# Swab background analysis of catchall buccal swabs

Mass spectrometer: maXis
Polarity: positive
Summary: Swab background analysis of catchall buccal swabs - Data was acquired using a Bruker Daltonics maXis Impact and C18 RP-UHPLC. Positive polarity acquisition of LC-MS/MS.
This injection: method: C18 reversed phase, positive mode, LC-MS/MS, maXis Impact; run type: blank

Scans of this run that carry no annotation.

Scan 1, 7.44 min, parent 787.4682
Product m/z Abundance
787.4672    999
401.1781    330
155.0695    92
359.0279    81
173.0809    75
419.1884    62
341.0178    60
771.3698    60
111.0454    52
217.1087    51
147.0999    50
402.1802    46
772.3775    46
103.0756    42
360.0292    40
785.3700    38
219.0819    35
420.1903    35
785.4969    32
341.1494    32
361.0209    29
465.2598    29
149.0716    28
162.0904    28
385.0395    28
638.6578    28
784.3595    28
291.1579    26

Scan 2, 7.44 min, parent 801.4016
Product m/z Abundance
801.3987    999
103.0753    263
155.0693    193
156.0725    116
133.0652    108
147.1024    108
799.4734    106
174.1058    105
359.0272    105
341.0252    102
407.2249    97
657.3279    97
361.0305    95
693.3392    95
360.0297    94
363.1980    91
89.0599     79
184.0709    79
217.1091    79
431.2124    79
299.1996    77
151.0832    74
682.3619    74
173.0807    73
281.1072    73
298.0470    73
333.0230    72
267.0992    71

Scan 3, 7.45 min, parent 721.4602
Product m/z Abundance
193.0975    999
721.4619    625
291.2310    513
247.2065    366
133.0854    346
217.1079    333
155.0703    329
165.0917    278
177.1125    200
173.0823    146
121.0657    137
447.2548    132
194.1009    129
433.2059    120
573.4005    119
89.0605     112
359.0307    110
208.1028    106
175.0866    103
149.0708    102
103.0762    96
147.0804    94
156.0755    91
273.2227    85
649.3041    85
209.1185    80
719.4368    74
389.1811    73

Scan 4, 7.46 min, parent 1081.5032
Product m/z Abundance
155.0705    999
217.1073    681
433.2058    457
389.1797    419
173.0807    336
605.2788    242
649.3054    215
261.1334    189
477.2321    108
693.3288    104
424.1999    101
316.1508    97
821.3779    93
218.1103    91
532.2500    90
111.0436    88
434.2105    85
208.1026    84
156.0739    83
606.2793    82
865.4035    80
390.1827    76
909.4265    74
650.3073    70
640.2999    67
371.1690    64
532.7502    61
640.7985    59

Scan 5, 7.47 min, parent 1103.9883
Product m/z Abundance
1103.9897   999
155.0708    371
1092.9950   137
217.1077    106
173.0811    99
1100.9823   98
433.2047    96
1093.5005   68
1092.4890   66
1100.4808   52
1101.4812   52
389.1779    48
649.3026    45
261.1342    45
1101.9788   43
111.0433    42
1094.0001   40
156.0746    40
552.2487    28
371.1710    26
606.2867    25
605.2778    25
477.2319    22
1071.4993   22
377.0870    22
768.3448    22
327.1417    21
984.9380    21

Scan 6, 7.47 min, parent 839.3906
Product m/z Abundance
839.3895    999
173.0803    437
217.1041    326
836.3664    296
155.0701    288
837.3899    288
103.0739    283
111.0470    228
835.8724    228
836.8912    228
219.0741    214
385.0406    203
433.2103    192
156.0723    190
389.1789    189
201.0569    149
248.2097    147
208.1006    145
451.2515    145
341.0135    138
247.2073    136
175.0909    134
112.0451    132
401.2649    129
696.4015    125
115.0833    123
127.0816    123
113.0610    121

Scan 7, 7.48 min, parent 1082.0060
Product m/z Abundance
155.0710    999
217.1073    568
433.2069    374
173.0816    340
389.1805    260
261.1329    186
605.2780    178
649.3063    145
156.0745    95
424.2005    91
111.0442    91
477.2321    84
821.3768    83
434.2094    82
606.2820    77
316.1505    76
640.2986    75
532.2505    72
371.1701    69
218.1108    64
208.1024    53
865.4023    53
199.0961    52
909.4248    50
693.3284    49
640.8015    49
390.1840    47
822.3810    46

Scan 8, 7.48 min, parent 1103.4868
Product m/z Abundance
1103.4882   999
155.0706    410
217.1073    182
1093.4971   120
1092.4902   116
1092.9979   111
1100.4747   95
433.2057    89
173.0800    79
156.0745    73
1100.9784   69
371.1674    59
111.0438    51
434.2036    49
1101.4781   48
389.1783    48
649.3045    42
1094.0121   41
1094.4926   37
261.1360    36
876.3915    35
1070.9803   34
650.3090    31
552.2484    28
646.2694    27
856.4045    26
605.2781    25
876.9024    24

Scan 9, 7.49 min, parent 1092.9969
Product m/z Abundance
155.0703    999
217.1075    392
173.0820    274
1092.9941   233
433.2074    171
389.1820    121
111.0443    120
649.3038    95
876.3987    87
261.1305    85
156.0738    84
1071.4829   84
605.2798    75
371.1718    75
316.1449    68
208.1042    67
876.9018    67
444.2022    63
455.1866    58
1070.9982   57
390.1845    56
768.8438    54
768.3454    52
434.2126    50
149.0712    50
821.3793    48
477.2330    47
147.0996    46

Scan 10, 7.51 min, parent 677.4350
Product m/z Abundance
193.0979    999
247.2053    330
291.2298    281
677.4335    243
403.2317    174
133.0865    170
165.0903    165
149.0696    135
177.1124    129
675.4094    118
292.2327    107
184.0752    102
121.0658    102
209.1161    94
675.9116    87
248.2093    86
194.1003    83
175.0881    72
529.3723    69
335.2558    63
155.0717    58
530.3682    56
195.1038    55
147.0815    55
359.2070    50
89.0602     48
237.1217    48
149.0987    47

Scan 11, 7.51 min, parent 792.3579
Product m/z Abundance
792.3589    999
155.0718    137
217.1092    100
103.0751    83
790.3790    75
788.4795    70
789.3654    67
291.2254    66
394.1751    59
173.0887    59
433.2004    58
423.1503    56
459.2458    54
123.0848    50
730.2656    49
590.7838    44
789.8305    42
219.0816    42
271.1111    41
180.0532    40
353.1867    40
520.7296    40
147.0866    40
297.1241    38
89.0581     37
284.1289    37
457.7072    37
789.8718    37

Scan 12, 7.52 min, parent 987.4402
Product m/z Abundance
987.4394    999
155.0701    425
173.0841    285
401.1781    204
297.0486    201
397.2122    199
433.2038    175
217.1063    172
111.0432    171
297.1277    134
156.0726    128
977.4407    125
760.3474    118
868.4249    118
185.0812    115
298.0530    115
984.9368    114
477.2229    111
283.0304    110
976.4566    107
133.0854    106
459.2471    103
389.1800    96
865.3903    95
434.2043    91
573.2451    90
103.0735    89
985.5024    86
